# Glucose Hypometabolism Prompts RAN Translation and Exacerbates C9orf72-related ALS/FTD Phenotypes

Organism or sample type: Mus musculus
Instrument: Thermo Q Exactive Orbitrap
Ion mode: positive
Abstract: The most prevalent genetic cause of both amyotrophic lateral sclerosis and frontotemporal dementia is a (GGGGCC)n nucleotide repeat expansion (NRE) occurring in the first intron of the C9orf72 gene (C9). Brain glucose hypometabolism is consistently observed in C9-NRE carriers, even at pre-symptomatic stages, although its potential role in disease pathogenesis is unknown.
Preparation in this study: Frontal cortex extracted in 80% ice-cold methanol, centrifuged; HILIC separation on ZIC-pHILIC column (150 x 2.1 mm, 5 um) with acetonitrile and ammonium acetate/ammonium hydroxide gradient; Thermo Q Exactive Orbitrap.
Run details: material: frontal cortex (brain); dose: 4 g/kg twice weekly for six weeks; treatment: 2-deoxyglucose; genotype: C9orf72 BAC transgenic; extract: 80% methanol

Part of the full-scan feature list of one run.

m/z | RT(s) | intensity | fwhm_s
294.099 | 312 | 5.1e5 | 25
309.129 | 313 | 5.5e5 | 17
268.115 | 315 | 1.7e6 | 19
268.122 | 315 | 7.0e5 | 20
543.185 | 315 | 6.8e5 | 17
268.088 | 316 | 2.2e6 | 19
180.138 | 317 | 6.2e6 | 41
234.076 | 317 | 5.3e5 | 18
236.164 | 319 | 2.7e6 | 25
212.094 | 322 | 2.4e6 | 35
137.058 | 323 | 7.3e5 | 10
172.133 | 324 | 9.4e5 | 15
177.088 | 325 | 6.2e5 | 22
136.061 | 327 | 4.5e7 | 15
83.060 | 327 | 5.6e6 | 14
137.065 | 327 | 2.4e6 | 15
81.045 | 327 | 1.6e6 | 80
118.086 | 327 | 8.8e5 | 37
113.071 | 328 | 7.8e5 | 12
114.091 | 330 | 1.2e6 | 10
270.169 | 335 | 5.3e5 | 19
130.086 | 337 | 9.8e5 | 6
95.060 | 339 | 6.5e5 | 84
114.066 | 341 | 9.0e7 | 14
227.124 | 341 | 2.4e7 | 13
146.117 | 341 | 1.7e7 | 15
115.069 | 341 | 4.2e6 | 14
136.048 | 341 | 1.6e6 | 14
115.063 | 341 | 1.1e6 | 14
228.121 | 341 | 5.2e5 | 13
172.119 | 342 | 1.7e6 | 14
130.086 | 342 | 1.5e6 | 13
102.127 | 343 | 1.1e6 | 6
172.119 | 346 | 1.5e6 | 6
150.091 | 346 | 5.7e5 | 17
83.060 | 347 | 4.4e6 | 13
102.127 | 350 | 1.6e6 | 14
218.138 | 351 | 2.1e7 | 14
138.055 | 355 | 9.6e5 | 6
118.086 | 355 | 8.8e5 | 10
158.117 | 356 | 2.5e6 | 14
143.081 | 356 | 1.3e6 | 13
241.154 | 359 | 5.9e6 | 19
234.076 | 359 | 1.0e6 | 11
166.122 | 359 | 9.4e5 | 38
171.112 | 360 | 1.0e6 | 101
104.070 | 361 | 7.1e5 | 24
229.154 | 364 | 2.5e6 | 15
114.091 | 366 | 1.2e6 | 48
138.042 | 366 | 5.2e5 | 5
139.050 | 367 | 1.1e6 | 11
310.146 | 367 | 5.2e5 | 9
83.060 | 370 | 4.2e6 | 18
181.028 | 370 | 1.8e6 | 108
210.148 | 370 | 5.6e5 | 41
137.045 | 371 | 6.3e7 | 14
200.054 | 371 | 3.9e6 | 19
273.083 | 371 | 1.1e6 | 11
138.042 | 371 | 9.2e5 | 11
178.072 | 373 | 1.3e6 | 14
271.074 | 373 | 1.3e6 | 9
105.042 | 373 | 5.2e5 | 5
159.027 | 374 | 1.4e7 | 18
295.065 | 374 | 6.6e6 | 13
175.001 | 374 | 4.2e6 | 16
116.107 | 374 | 1.1e6 | 24
181.009 | 375 | 5.4e5 | 15
195.098 | 378 | 1.5e6 | 20
127.123 | 378 | 4.9e5 | 15
83.060 | 379 | 4.3e6 | 11
83.060 | 381 | 3.8e6 | 9
178.122 | 383 | 3.6e6 | 32
102.066 | 383 | 5.2e5 | 14
200.034 | 384 | 5.1e5 | 16
114.091 | 387 | 1.2e6 | 31
182.081 | 387 | 1.1e6 | 17
144.101 | 391 | 2.4e6 | 11
105.042 | 392 | 7.5e5 | 23
196.133 | 394 | 6.4e6 | 34
262.164 | 394 | 4.9e6 | 9
186.098 | 394 | 8.4e5 | 10
166.086 | 397 | 2.2e7 | 11
120.080 | 397 | 4.9e6 | 11
76.075 | 397 | 1.4e6 | 6
268.103 | 397 | 8.7e5 | 13
207.112 | 398 | 6.3e5 | 10
118.122 | 401 | 4.4e6 | 14
76.075 | 401 | 1.2e6 | 6
136.075 | 402 | 3.7e6 | 18
205.120 | 402 | 7.2e5 | 8
86.096 | 403 | 9.1e5 | 5
133.105 | 403 | 8.0e5 | 6
204.122 | 406 | 3.1e8 | 14
152.106 | 406 | 2.3e6 | 17
118.086 | 406 | 1.6e6 | 20
205.120 | 406 | 1.0e6 | 9
226.104 | 406 | 4.8e5 | 11
83.060 | 407 | 5.0e6 | 22
132.101 | 408 | 2.5e7 | 12
227.085 | 408 | 1.8e6 | 11
